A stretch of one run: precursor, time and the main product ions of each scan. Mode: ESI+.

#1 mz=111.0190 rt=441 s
BEGIN PEAKS
picco 88.0043: 652
picco 94.0270: 735
picco 109.0175: 999
END PEAKS

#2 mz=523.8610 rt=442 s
BEGIN PEAKS
picco 89.0601: 608
picco 99.1156: 444
picco 117.0907: 403
picco 177.1126: 508
picco 241.2156: 391
picco 259.1163: 415
picco 261.1620: 415
picco 352.7533: 409
picco 377.2778: 473
picco 417.2462: 590
picco 490.8526: 432
picco 512.8770: 602
picco 513.3572: 631
picco 515.3541: 999
picco 515.8450: 508
picco 521.3726: 648
picco 521.8836: 479
picco 523.8559: 672
END PEAKS

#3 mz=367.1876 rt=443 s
BEGIN PEAKS
picco 132.1001: 164
picco 142.9373: 437
picco 160.9386: 137
picco 172.0778: 179
picco 217.1304: 128
picco 233.2248: 128
picco 301.9376: 200
picco 303.1824: 170
picco 307.1553: 143
picco 309.2318: 146
picco 324.0027: 155
picco 324.3243: 167
picco 332.2199: 185
picco 336.7172: 155
picco 344.1704: 115
picco 365.2282: 173
picco 365.2586: 118
picco 367.1864: 999
END PEAKS

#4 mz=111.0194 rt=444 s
BEGIN PEAKS
picco 89.0031: 759
picco 97.0113: 325
picco 100.0143: 614
picco 106.0123: 819
picco 107.0156: 999
END PEAKS

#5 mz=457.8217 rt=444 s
BEGIN PEAKS
picco 85.1010: 220
picco 89.0567: 266
picco 124.0808: 343
picco 133.0846: 797
picco 144.0761: 516
picco 177.1110: 292
picco 188.1053: 481
picco 210.1145: 218
picco 232.1308: 614
picco 254.1390: 454
picco 276.1498: 330
picco 327.1951: 303
picco 351.1971: 659
picco 446.8288: 316
picco 447.3315: 375
picco 449.3090: 999
picco 449.8060: 422
picco 457.8276: 361
END PEAKS

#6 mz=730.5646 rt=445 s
BEGIN PEAKS
picco 115.1107: 256
picco 117.0921: 194
picco 173.1510: 322
picco 174.1572: 128
picco 177.1026: 147
picco 209.0776: 133
picco 233.1731: 206
picco 249.2004: 121
picco 295.2641: 142
picco 309.2278: 147
picco 312.8570: 135
picco 386.1725: 140
picco 433.4928: 130
picco 453.3126: 185
picco 488.8687: 128
picco 677.4748: 147
picco 718.1000: 123
picco 730.5671: 999
END PEAKS

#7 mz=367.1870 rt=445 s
BEGIN PEAKS
picco 95.0845: 293
picco 101.0588: 234
picco 116.9704: 220
picco 142.9318: 234
picco 149.0778: 174
picco 161.0924: 202
picco 173.1539: 188
picco 217.8458: 229
picco 225.1086: 183
picco 291.1408: 270
picco 301.1298: 174
picco 323.1980: 321
picco 323.3195: 225
picco 323.3981: 174
picco 325.3351: 275
picco 346.1611: 170
picco 351.2841: 197
picco 367.1823: 999
END PEAKS

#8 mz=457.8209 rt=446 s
BEGIN PEAKS
picco 85.0996: 364
picco 89.0593: 337
picco 117.0972: 375
picco 126.1390: 337
picco 133.0853: 869
picco 151.0942: 348
picco 177.1085: 423
picco 188.1017: 690
picco 265.1673: 402
picco 285.2784: 391
picco 298.1632: 386
picco 330.7477: 348
picco 340.2069: 684
picco 351.2038: 576
picco 427.7952: 342
picco 446.8281: 331
picco 447.3176: 358
picco 449.3088: 999
END PEAKS

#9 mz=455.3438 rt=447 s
BEGIN PEAKS
picco 89.0586: 500
picco 99.0800: 531
picco 124.0335: 500
picco 133.0842: 983
picco 166.0891: 500
picco 210.1193: 539
picco 253.9012: 864
picco 254.1483: 999
picco 258.2115: 531
picco 286.7207: 682
picco 341.7072: 571
picco 351.2062: 619
picco 360.2188: 523
picco 397.1938: 531
picco 416.2665: 611
picco 446.8271: 595
picco 449.3066: 817
picco 449.8005: 856
END PEAKS

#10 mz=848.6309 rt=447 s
BEGIN PEAKS
picco 85.1008: 116
picco 92.0787: 108
picco 117.0913: 92
picco 127.1480: 94
picco 133.0849: 198
picco 153.9224: 102
picco 175.0923: 87
picco 177.1122: 175
picco 259.1709: 87
picco 307.1620: 90
picco 327.2274: 97
picco 353.2754: 87
picco 399.7676: 116
picco 441.2796: 92
picco 505.4413: 102
picco 821.4868: 89
picco 826.5600: 102
picco 848.6320: 999
END PEAKS

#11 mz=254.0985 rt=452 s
BEGIN PEAKS
picco 87.0419: 337
picco 110.1017: 265
picco 134.9993: 237
picco 171.1428: 182
picco 171.8431: 182
picco 172.0954: 761
picco 173.1015: 215
picco 182.1568: 215
picco 184.8038: 309
picco 186.1060: 320
picco 193.1024: 248
picco 194.0843: 342
picco 219.2122: 232
picco 236.2094: 243
picco 251.7898: 61
picco 254.1024: 999
END PEAKS

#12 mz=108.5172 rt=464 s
BEGIN PEAKS
picco 89.0011: 289
picco 89.0612: 95
picco 97.0093: 275
picco 98.0120: 999
picco 103.9104: 137
END PEAKS

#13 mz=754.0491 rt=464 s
BEGIN PEAKS
picco 115.1097: 310
picco 117.1079: 282
picco 173.1549: 650
picco 175.1343: 474
picco 214.1497: 525
picco 231.1933: 427
picco 233.1742: 400
picco 272.1989: 353
picco 278.7253: 337
picco 301.2212: 262
picco 308.7422: 262
picco 359.2649: 251
picco 503.3649: 270
picco 601.4191: 333
picco 751.4948: 251
picco 751.5678: 650
picco 752.0679: 831
picco 754.0494: 999
END PEAKS

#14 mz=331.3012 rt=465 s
BEGIN PEAKS
picco 82.9451: 281
picco 95.0165: 200
picco 112.1217: 263
picco 177.1263: 213
picco 192.1806: 159
picco 204.9871: 200
picco 205.0583: 236
picco 240.9656: 191
picco 248.1781: 236
picco 263.0802: 191
picco 265.1414: 236
picco 283.0098: 213
picco 285.2583: 154
picco 287.1416: 218
picco 311.9291: 182
picco 312.2873: 259
picco 313.2857: 241
picco 331.3031: 999
END PEAKS

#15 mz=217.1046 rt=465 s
BEGIN PEAKS
picco 82.9433: 308
picco 158.0824: 355
picco 172.0959: 159
picco 199.1041: 238
picco 217.1035: 999
END PEAKS

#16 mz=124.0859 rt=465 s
BEGIN PEAKS
picco 105.9508: 158
picco 107.0896: 195
picco 124.0879: 999
END PEAKS

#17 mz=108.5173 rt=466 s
BEGIN PEAKS
picco 98.0119: 999
picco 104.5152: 467
picco 108.5172: 324
END PEAKS

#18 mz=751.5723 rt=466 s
BEGIN PEAKS
picco 101.0927: 393
picco 115.1113: 633
picco 116.1205: 442
picco 117.0944: 590
picco 143.0690: 371
picco 155.0813: 344
picco 173.1529: 999
picco 175.1255: 344
picco 232.1875: 415
picco 243.1732: 382
picco 270.7384: 355
picco 291.2119: 540
picco 299.2559: 410
picco 301.2400: 349
picco 311.2134: 530
picco 365.2888: 344
picco 463.3392: 344
picco 751.5800: 917
END PEAKS

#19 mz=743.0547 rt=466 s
BEGIN PEAKS
picco 115.0795: 172
picco 115.1113: 339
picco 117.0915: 441
picco 157.1205: 183
picco 159.1303: 300
picco 173.1522: 999
picco 175.1327: 455
picco 214.1540: 219
picco 243.1756: 219
picco 272.7046: 172
picco 283.2634: 203
picco 298.7410: 197
picco 299.7548: 216
picco 301.2124: 233
picco 347.2826: 200
picco 348.2835: 214
picco 479.0418: 211
picco 532.1450: 175
END PEAKS

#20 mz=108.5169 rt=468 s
BEGIN PEAKS
picco 98.0125: 999
END PEAKS

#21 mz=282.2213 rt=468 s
BEGIN PEAKS
picco 80.9548: 54
picco 85.1045: 65
picco 119.8844: 33
picco 125.1341: 54
picco 149.0219: 56
picco 167.1355: 41
picco 186.1168: 38
picco 201.0782: 56
picco 210.1251: 63
picco 211.1347: 109
picco 215.8200: 50
picco 233.7623: 68
picco 240.1302: 40
picco 255.1350: 40
picco 260.0710: 57
picco 265.2484: 50
picco 266.2498: 51
picco 282.2211: 999
END PEAKS

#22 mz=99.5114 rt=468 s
BEGIN PEAKS
picco 97.0073: 603
picco 99.5099: 999
END PEAKS

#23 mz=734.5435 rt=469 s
BEGIN PEAKS
picco 89.0593: 551
picco 115.1097: 532
picco 133.0866: 570
picco 145.1164: 486
picco 173.1276: 532
picco 173.1588: 747
picco 174.1499: 495
picco 175.1293: 999
picco 203.1583: 607
picco 293.1658: 495
picco 301.2124: 486
picco 325.2274: 579
picco 348.2650: 532
picco 375.2158: 570
picco 385.0753: 570
picco 651.4033: 654
picco 730.5779: 906
picco 731.5623: 831
END PEAKS

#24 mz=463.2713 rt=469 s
BEGIN PEAKS
picco 175.1449: 147
picco 204.9843: 129
picco 232.0603: 129
picco 233.1093: 170
picco 238.8688: 165
picco 249.1030: 138
picco 286.2027: 162
picco 316.0966: 135
picco 351.4032: 144
picco 364.1802: 135
picco 367.1339: 120
picco 383.1740: 129
picco 383.3123: 999
picco 383.3569: 141
picco 384.3177: 297
picco 421.3643: 138
picco 438.8484: 135
picco 445.3732: 167
END PEAKS

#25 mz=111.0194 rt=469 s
BEGIN PEAKS
picco 74.9342: 351
picco 88.0193: 999
picco 97.0054: 435
picco 98.0046: 114
picco 99.0188: 480
picco 99.9726: 282
picco 100.0899: 114
picco 100.8710: 137
picco 100.9929: 84
picco 101.1128: 244
picco 111.0193: 496
END PEAKS

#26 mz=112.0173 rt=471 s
BEGIN PEAKS
picco 75.1046: 602
picco 88.0053: 876
picco 97.0094: 999
picco 99.8673: 246
picco 100.0143: 739
picco 101.0128: 794
picco 109.0155: 780
picco 110.0160: 821
END PEAKS

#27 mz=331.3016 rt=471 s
BEGIN PEAKS
picco 79.0204: 633
picco 87.0262: 508
picco 97.0152: 455
picco 99.0614: 455
picco 131.0875: 419
picco 149.0620: 526
picco 173.1303: 357
picco 217.0748: 366
picco 243.0751: 446
picco 261.2104: 419
picco 270.2580: 473
picco 275.2714: 375
picco 284.8424: 392
picco 291.1510: 401
picco 298.1703: 571
picco 313.2017: 526
picco 313.2881: 419
picco 331.3016: 999
END PEAKS

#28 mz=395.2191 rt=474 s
BEGIN PEAKS
picco 89.0631: 580
picco 116.9725: 349
picco 128.0057: 552
picco 128.9860: 510
picco 152.9940: 377
picco 167.0429: 356
picco 170.9966: 678
picco 172.0959: 468
picco 187.0278: 810
picco 205.1494: 391
picco 227.0874: 391
picco 257.1011: 377
picco 301.1365: 559
picco 331.1575: 356
picco 367.2005: 999
picco 368.1964: 440
picco 372.2012: 503
picco 373.1960: 524
END PEAKS

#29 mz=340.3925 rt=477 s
BEGIN PEAKS
picco 161.1150: 51
picco 194.7743: 91
picco 200.8780: 106
picco 213.1065: 72
picco 217.1390: 64
picco 227.1801: 83
picco 261.1234: 121
picco 281.0534: 98
picco 284.2418: 95
picco 301.1570: 66
picco 324.1418: 91
picco 332.2702: 97
picco 340.3929: 999
END PEAKS

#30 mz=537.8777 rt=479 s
BEGIN PEAKS
picco 83.0882: 380
picco 133.0825: 415
picco 155.0936: 339
picco 166.0884: 502
picco 186.1085: 339
picco 199.1264: 345
picco 210.1192: 754
picco 243.1584: 380
picco 309.1824: 368
picco 318.1993: 397
picco 333.2239: 333
picco 344.2474: 380
picco 417.7529: 356
picco 529.3636: 666
picco 529.8701: 403
picco 530.3643: 380
picco 535.4010: 368
picco 537.8846: 999
END PEAKS

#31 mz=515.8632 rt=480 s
BEGIN PEAKS
picco 85.0997: 317
picco 89.0593: 341
picco 97.1019: 410
picco 133.0893: 579
picco 144.0741: 351
picco 172.0984: 396
picco 177.1094: 796
picco 210.1192: 445
picco 227.1232: 435
picco 298.1631: 425
picco 313.2646: 336
picco 333.1834: 386
picco 377.2184: 490
picco 395.2236: 480
picco 395.7255: 317
picco 464.2570: 326
picco 507.3519: 999
picco 515.8605: 579
END PEAKS

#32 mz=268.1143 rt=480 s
BEGIN PEAKS
picco 82.9451: 300
picco 85.1007: 433
picco 101.0595: 353
picco 172.0978: 699
picco 186.0868: 406
picco 186.1107: 999
picco 187.1160: 260
picco 209.1090: 280
picco 223.0848: 313
picco 223.1234: 539
picco 226.0788: 300
picco 229.2162: 346
picco 243.9962: 313
picco 244.8882: 280
picco 265.1381: 226
picco 266.2626: 186
picco 268.1120: 586
END PEAKS

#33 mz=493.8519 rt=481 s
BEGIN PEAKS
picco 81.0334: 380
picco 85.1026: 442
picco 112.1090: 331
picco 133.0853: 500
picco 144.0792: 331
picco 157.0880: 300
picco 166.1218: 314
picco 173.1522: 327
picco 203.1667: 318
picco 210.1120: 473
picco 231.2705: 310
picco 352.2047: 300
picco 363.1694: 491
picco 366.2696: 318
picco 371.7303: 340
picco 373.2156: 601
picco 373.7117: 999
picco 485.3396: 933
END PEAKS

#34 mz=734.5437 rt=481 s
BEGIN PEAKS
picco 101.0943: 415
picco 115.0752: 383
picco 115.1093: 889
picco 117.0896: 999
picco 137.9415: 480
picco 173.1559: 558
picco 173.1772: 480
picco 175.1381: 636
picco 175.1580: 383
picco 204.1540: 422
picco 223.1590: 383
picco 233.1740: 448
picco 350.2636: 389
picco 363.9828: 389
picco 465.3395: 545
picco 494.2985: 415
picco 723.9071: 402
picco 731.4982: 460
END PEAKS

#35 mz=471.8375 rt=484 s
BEGIN PEAKS
picco 99.1158: 541
picco 119.1499: 651
picco 124.1178: 623
picco 137.0327: 632
picco 189.0739: 495
picco 221.1376: 697
picco 237.1822: 513
picco 254.1392: 578
picco 266.1139: 513
picco 311.7506: 495
picco 320.2529: 550
picco 322.2375: 559
picco 342.0386: 632
picco 351.1984: 999
picco 377.2090: 504
picco 411.3336: 578
picco 469.3844: 861
picco 471.8322: 623
END PEAKS

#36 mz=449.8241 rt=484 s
BEGIN PEAKS
picco 89.0573: 399
picco 127.0697: 351
picco 133.0845: 999
picco 134.9716: 333
picco 155.0988: 446
picco 166.0915: 452
picco 177.1166: 422
picco 234.9921: 339
picco 240.9630: 333
picco 254.1075: 333
picco 254.1371: 636
picco 307.1764: 387
picco 318.1945: 345
picco 329.1855: 606
picco 441.3110: 660
picco 441.8127: 654
picco 442.3289: 375
picco 447.3099: 333
END PEAKS

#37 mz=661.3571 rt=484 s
BEGIN PEAKS
picco 92.0578: 72
picco 194.1205: 76
picco 216.0189: 95
picco 249.0970: 88
picco 254.8274: 79
picco 265.0994: 77
picco 299.2838: 66
picco 323.2840: 63
picco 373.2042: 76
picco 421.9445: 77
picco 463.3740: 63
picco 467.3236: 86
picco 515.3944: 109
picco 541.4088: 88
picco 581.3867: 87
picco 659.3330: 65
picco 659.4595: 185
picco 661.3623: 999
END PEAKS

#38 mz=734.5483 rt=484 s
BEGIN PEAKS
picco 101.0928: 230
picco 115.1087: 433
picco 117.0919: 545
picco 173.1527: 999
picco 175.1316: 339
picco 176.1358: 237
picco 179.0659: 190
picco 195.1328: 227
picco 198.1406: 200
picco 231.1899: 237
picco 233.1748: 599
picco 267.1136: 308
picco 284.1116: 186
picco 290.2327: 210
picco 349.2573: 213
picco 367.2779: 227
picco 380.8781: 183
picco 518.1602: 200
END PEAKS

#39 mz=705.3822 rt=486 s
BEGIN PEAKS
picco 115.1116: 54
picco 184.8903: 55
picco 195.0660: 58
picco 214.1528: 61
picco 243.1060: 57
picco 275.2846: 55
picco 287.1419: 64
picco 293.2987: 71
picco 323.2373: 62
picco 406.2868: 68
picco 496.5202: 60
picco 565.4111: 54
picco 571.0930: 56
picco 585.4361: 150
picco 586.4242: 57
picco 666.3033: 58
picco 671.4498: 60
picco 705.3807: 999
END PEAKS

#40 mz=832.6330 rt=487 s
BEGIN PEAKS
picco 115.1115: 150
picco 131.0669: 166
picco 133.0836: 313
picco 168.0979: 150
picco 168.1443: 168
picco 173.1500: 268
picco 175.1133: 160
picco 177.1152: 229
picco 212.9702: 150
picco 225.2616: 166
picco 601.4336: 181
picco 631.1309: 187
picco 732.5709: 300
picco 735.5179: 252
picco 736.5241: 223
picco 806.4565: 163
picco 823.7327: 158
picco 832.6348: 999
END PEAKS

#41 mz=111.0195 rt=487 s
BEGIN PEAKS
picco 88.0248: 546
picco 89.0011: 592
picco 97.0088: 749
picco 97.9514: 351
picco 98.0065: 611
picco 100.0114: 999
picco 109.0216: 601
picco 111.0177: 518
END PEAKS

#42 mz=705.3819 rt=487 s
BEGIN PEAKS
picco 138.9028: 58
picco 145.1067: 48
picco 151.0917: 58
picco 173.0987: 69
picco 205.0582: 47
picco 221.1471: 50
picco 232.9968: 40
picco 254.8809: 51
picco 298.1357: 70
picco 397.1840: 44
picco 416.1975: 56
picco 447.2713: 40
picco 478.4934: 64
picco 483.0965: 42
picco 604.4435: 66
picco 689.8919: 54
picco 702.4590: 40
picco 705.3841: 999
END PEAKS

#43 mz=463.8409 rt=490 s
BEGIN PEAKS
picco 81.0318: 514
picco 101.0988: 663
picco 172.0987: 625
picco 173.1509: 999
picco 185.1374: 635
picco 186.1142: 635
picco 200.9572: 514
picco 214.1558: 560
picco 231.0925: 523
picco 267.1786: 551
picco 289.2344: 523
picco 301.2127: 541
picco 359.8082: 523
picco 383.1704: 607
picco 405.4721: 532
picco 417.1762: 514
picco 427.3806: 504
picco 455.3278: 551
END PEAKS

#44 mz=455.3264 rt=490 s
BEGIN PEAKS
picco 81.0305: 478
picco 87.0800: 478
picco 101.1108: 622
picco 107.9782: 405
picco 115.1079: 398
picco 117.0930: 427
picco 118.0998: 470
picco 145.1237: 572
picco 173.1535: 999
picco 175.1324: 463
picco 185.1423: 434
picco 231.1998: 470
picco 233.1735: 637
picco 281.2405: 470
picco 347.2829: 405
picco 371.2366: 420
picco 381.3282: 637
picco 453.3184: 550
END PEAKS

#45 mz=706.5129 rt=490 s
BEGIN PEAKS
picco 83.0865: 88
picco 99.1158: 79
picco 145.1142: 76
picco 227.1925: 63
picco 265.1548: 101
picco 398.1003: 71
picco 473.2815: 92
picco 524.3463: 65
picco 585.4354: 93
picco 586.4269: 61
picco 611.9769: 67
picco 690.9168: 59
picco 702.5727: 96
picco 703.4863: 120
picco 703.5552: 85
picco 703.9155: 71
picco 704.5222: 57
picco 706.5144: 999
END PEAKS

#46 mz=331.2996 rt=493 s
BEGIN PEAKS
picco 91.0533: 404
picco 95.0165: 412
picco 105.0299: 380
picco 111.0778: 444
picco 132.0907: 389
picco 147.0842: 293
picco 163.1297: 460
picco 213.1877: 452
picco 215.0436: 325
picco 278.9077: 349
picco 285.2749: 436
picco 297.1923: 270
picco 313.2880: 769
picco 314.2973: 349
picco 315.2345: 325
picco 329.2006: 341
picco 329.2928: 547
picco 331.3003: 999
END PEAKS

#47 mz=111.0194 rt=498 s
BEGIN PEAKS
picco 83.0575: 483
picco 100.0203: 823
picco 109.0104: 856
picco 109.0190: 450
picco 109.0226: 703
picco 111.0215: 999
END PEAKS

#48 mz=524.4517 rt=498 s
BEGIN PEAKS
picco 81.0729: 293
picco 90.0603: 274
picco 90.9795: 245
picco 109.1049: 317
picco 133.0878: 399
picco 177.1106: 279
picco 232.1180: 274
picco 239.1456: 365
picco 264.1619: 259
picco 375.3540: 331
picco 381.3288: 864
picco 463.3824: 255
picco 478.1333: 283
picco 490.2677: 283
picco 507.4236: 999
picco 508.4249: 437
picco 515.6786: 288
picco 524.4584: 533
END PEAKS

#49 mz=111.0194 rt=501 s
BEGIN PEAKS
picco 88.0047: 999
picco 98.0066: 869
picco 108.8952: 203
picco 109.0135: 884
END PEAKS

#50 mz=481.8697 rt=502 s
BEGIN PEAKS
picco 115.1105: 940
picco 117.0909: 816
picco 120.9927: 291
picco 158.0038: 361
picco 173.1524: 999
picco 175.1321: 404
picco 185.1348: 245
picco 213.1096: 245
picco 214.1527: 257
picco 221.1355: 284
picco 231.1967: 567
picco 233.1783: 319
picco 243.1730: 260
picco 254.1081: 311
picco 270.7156: 264
picco 308.2536: 268
picco 348.2688: 268
picco 369.2621: 253
END PEAKS

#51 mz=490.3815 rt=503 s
BEGIN PEAKS
picco 81.0289: 191
picco 95.9685: 180
picco 115.1116: 559
picco 117.0921: 253
picco 118.0932: 185
picco 135.0454: 196
picco 140.0697: 185
picco 173.1545: 999
picco 185.1319: 328
picco 214.1503: 314
picco 231.1952: 272
picco 266.0876: 222
picco 273.1677: 314
picco 301.2130: 376
picco 347.2803: 278
picco 357.2783: 188
picco 447.2906: 210
picco 483.1798: 180
END PEAKS

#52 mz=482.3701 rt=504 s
BEGIN PEAKS
picco 99.0781: 238
picco 115.1109: 666
picco 117.0900: 703
picco 161.0267: 238
picco 172.0959: 325
picco 173.1529: 999
picco 175.1331: 728
picco 185.1255: 341
picco 185.9703: 238
picco 231.1933: 382
picco 235.1778: 230
picco 254.1294: 275
picco 290.2391: 255
picco 299.2490: 234
picco 312.2242: 267
picco 349.2599: 366
picco 429.2769: 280
picco 453.3547: 238
END PEAKS

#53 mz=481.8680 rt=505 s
BEGIN PEAKS
picco 115.1103: 999
picco 117.0899: 573
picco 118.0888: 233
picco 137.1022: 262
picco 149.0169: 287
picco 175.1290: 393
picco 184.8874: 242
picco 185.1323: 442
picco 199.0030: 242
picco 231.2008: 332
picco 232.2085: 221
picco 254.1514: 213
picco 283.1836: 225
picco 298.7400: 254
picco 306.0096: 270
picco 357.0676: 213
picco 382.4035: 279
picco 424.3031: 213
END PEAKS

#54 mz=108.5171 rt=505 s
BEGIN PEAKS
picco 89.0049: 942
picco 108.5157: 999
END PEAKS

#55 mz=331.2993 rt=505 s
BEGIN PEAKS
picco 99.0661: 313
picco 127.0941: 656
picco 144.1122: 307
picco 145.0995: 337
picco 146.1046: 325
picco 147.0794: 421
picco 149.0594: 289
picco 184.8901: 283
picco 197.9891: 373
picco 232.0450: 295
picco 235.2050: 379
picco 236.8818: 277
picco 271.2422: 313
picco 288.1226: 313
picco 289.1595: 289
picco 296.2747: 277
picco 313.2982: 391
picco 331.3024: 999
END PEAKS

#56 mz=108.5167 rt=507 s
BEGIN PEAKS
picco 88.0042: 799
picco 98.0143: 623
picco 100.0101: 999
END PEAKS

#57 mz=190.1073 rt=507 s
BEGIN PEAKS
picco 87.0462: 715
picco 130.0868: 999
picco 147.9509: 775
picco 173.0724: 865
picco 174.0755: 656
picco 175.1262: 656
picco 181.0847: 567
END PEAKS

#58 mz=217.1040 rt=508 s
BEGIN PEAKS
picco 80.9475: 291
picco 87.9465: 25
picco 110.0828: 185
picco 113.0582: 177
picco 135.9246: 207
picco 136.8858: 164
picco 158.0820: 211
picco 217.1058: 999
END PEAKS

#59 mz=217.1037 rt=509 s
BEGIN PEAKS
picco 80.9494: 258
picco 158.0764: 410
picco 172.9472: 189
picco 198.1124: 171
picco 201.9615: 214
picco 217.1035: 999
END PEAKS

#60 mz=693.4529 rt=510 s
BEGIN PEAKS
picco 81.0280: 111
picco 98.0654: 109
picco 171.1370: 114
picco 190.1191: 114
picco 199.1656: 109
picco 211.0821: 109
picco 214.1495: 112
picco 233.1758: 112
picco 239.1512: 116
picco 376.9416: 147
picco 389.1465: 118
picco 589.3984: 120
picco 689.6042: 111
picco 690.4590: 137
picco 690.5054: 120
picco 691.4418: 206
picco 691.5156: 238
picco 693.4543: 999
END PEAKS

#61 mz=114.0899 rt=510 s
BEGIN PEAKS
picco 84.6447: 365
picco 101.5048: 434
picco 114.0896: 999
END PEAKS

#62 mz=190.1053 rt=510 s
BEGIN PEAKS
picco 87.0440: 460
picco 88.0509: 366
picco 88.0751: 266
picco 110.9668: 360
picco 120.9488: 313
picco 125.9625: 373
picco 130.0876: 393
picco 147.0866: 346
picco 148.0985: 253
picco 170.1635: 493
picco 173.0777: 220
picco 173.1012: 293
picco 190.1077: 999
END PEAKS

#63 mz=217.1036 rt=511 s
BEGIN PEAKS
picco 80.9475: 224
picco 90.9736: 320
picco 109.0984: 199
picco 158.0799: 439
picco 172.0983: 163
picco 176.1037: 202
picco 176.9542: 340
picco 181.1598: 144
picco 201.0977: 144
picco 217.1036: 999
END PEAKS

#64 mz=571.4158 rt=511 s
BEGIN PEAKS
picco 125.0761: 345
picco 168.9908: 345
picco 175.1421: 282
picco 177.1129: 335
picco 177.1393: 425
picco 205.1179: 287
picco 210.1104: 292
picco 219.1766: 282
picco 306.9596: 340
picco 334.1933: 313
picco 345.1958: 335
picco 361.2682: 292
picco 437.7698: 324
picco 515.0772: 282
picco 536.9796: 298
picco 541.3787: 345
picco 569.3972: 361
picco 571.4136: 999
END PEAKS

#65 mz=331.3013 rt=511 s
BEGIN PEAKS
picco 79.0273: 611
picco 89.0405: 577
picco 99.0621: 353
picco 101.0706: 594
picco 109.0735: 345
picco 120.0562: 396
picco 147.0793: 310
picco 149.0751: 336
picco 173.0280: 456
picco 175.1447: 430
picco 215.1776: 267
picco 286.2729: 413
picco 305.1511: 353
picco 308.9027: 388
picco 313.2856: 448
picco 329.2006: 388
picco 329.2350: 353
picco 331.3001: 999
END PEAKS

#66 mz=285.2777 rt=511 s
BEGIN PEAKS
picco 96.0852: 311
picco 97.0639: 255
picco 103.0810: 339
picco 107.0852: 416
picco 117.0841: 222
picco 134.1065: 344
picco 140.9012: 272
picco 181.1570: 272
picco 187.1731: 344
picco 189.0761: 355
picco 191.1730: 250
picco 210.9179: 244
picco 212.0483: 255
picco 215.2071: 422
picco 216.9220: 283
picco 224.1011: 255
picco 237.2305: 328
picco 285.2752: 999
END PEAKS

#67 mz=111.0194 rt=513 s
BEGIN PEAKS
picco 84.9449: 951
picco 100.0101: 999
picco 109.0153: 612
END PEAKS

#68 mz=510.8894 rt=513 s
BEGIN PEAKS
picco 81.0311: 250
picco 101.0961: 256
picco 115.1108: 999
picco 117.0897: 294
picco 173.1520: 791
picco 175.1318: 440
picco 185.1305: 325
picco 186.1083: 223
picco 203.1608: 177
picco 231.1935: 433
picco 232.1850: 267
picco 233.1722: 320
picco 289.2348: 232
picco 307.2383: 181
picco 330.7497: 188
picco 369.2586: 192
picco 445.3064: 201
picco 498.3947: 159
END PEAKS

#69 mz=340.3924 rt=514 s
BEGIN PEAKS
picco 111.0904: 30
picco 177.1314: 109
picco 184.8904: 98
picco 213.1383: 62
picco 227.0811: 92
picco 255.1251: 88
picco 264.1742: 58
picco 275.0862: 26
picco 298.3174: 107
picco 303.8190: 58
picco 307.7088: 70
picco 315.1920: 52
picco 336.0383: 90
picco 338.1004: 56
picco 338.3915: 181
picco 340.3923: 999
END PEAKS

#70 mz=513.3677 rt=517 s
BEGIN PEAKS
picco 115.0764: 287
picco 115.1103: 999
picco 117.0900: 282
picco 159.1342: 269
picco 173.1528: 999
picco 175.1281: 430
picco 185.1302: 331
picco 185.1498: 331
picco 194.1479: 296
picco 231.1945: 331
picco 233.1708: 448
picco 249.2136: 287
picco 271.1507: 340
picco 291.2171: 426
picco 327.3280: 287
picco 445.3270: 269
picco 510.3401: 282
picco 511.8390: 305
END PEAKS

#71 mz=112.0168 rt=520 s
BEGIN PEAKS
picco 87.0187: 240
picco 97.0083: 604
picco 98.0045: 999
picco 100.0162: 488
picco 106.0163: 364
picco 109.0186: 914
picco 109.8931: 163
END PEAKS

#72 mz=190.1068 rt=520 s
BEGIN PEAKS
picco 83.0501: 427
picco 87.0412: 329
picco 111.0800: 312
picco 120.9620: 318
picco 130.0852: 375
picco 131.0874: 300
picco 190.1100: 999
END PEAKS

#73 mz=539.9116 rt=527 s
BEGIN PEAKS
picco 81.0300: 250
picco 99.0806: 166
picco 101.0946: 139
picco 115.1116: 747
picco 117.0893: 329
picco 173.1525: 999
picco 175.1327: 316
picco 185.1341: 293
picco 214.1519: 312
picco 231.1941: 249
picco 233.1717: 490
picco 243.1755: 141
picco 251.1823: 224
picco 272.1959: 171
picco 290.2407: 162
picco 445.3142: 141
picco 465.3394: 130
picco 503.3592: 158
END PEAKS

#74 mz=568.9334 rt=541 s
BEGIN PEAKS
picco 81.0314: 127
picco 115.0731: 195
picco 115.1115: 999
picco 117.0909: 189
picco 173.1534: 732
picco 175.1318: 227
picco 185.1305: 153
picco 191.1678: 125
picco 203.1679: 125
picco 214.1534: 366
picco 231.1965: 173
picco 234.1727: 103
picco 241.1972: 94
picco 279.7618: 92
picco 291.2118: 112
picco 325.2345: 94
picco 347.2723: 146
picco 429.2828: 135
END PEAKS

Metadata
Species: Homo sapiens
Mass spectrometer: maXis
Study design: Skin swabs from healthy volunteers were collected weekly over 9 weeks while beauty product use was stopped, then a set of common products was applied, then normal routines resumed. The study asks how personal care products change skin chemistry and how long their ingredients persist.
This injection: time: week 0; treatment: personal products before study; method: C18 positive ESI, maXis Q-TOF; material: skin swab, Foot; clinical group: healthy
Title: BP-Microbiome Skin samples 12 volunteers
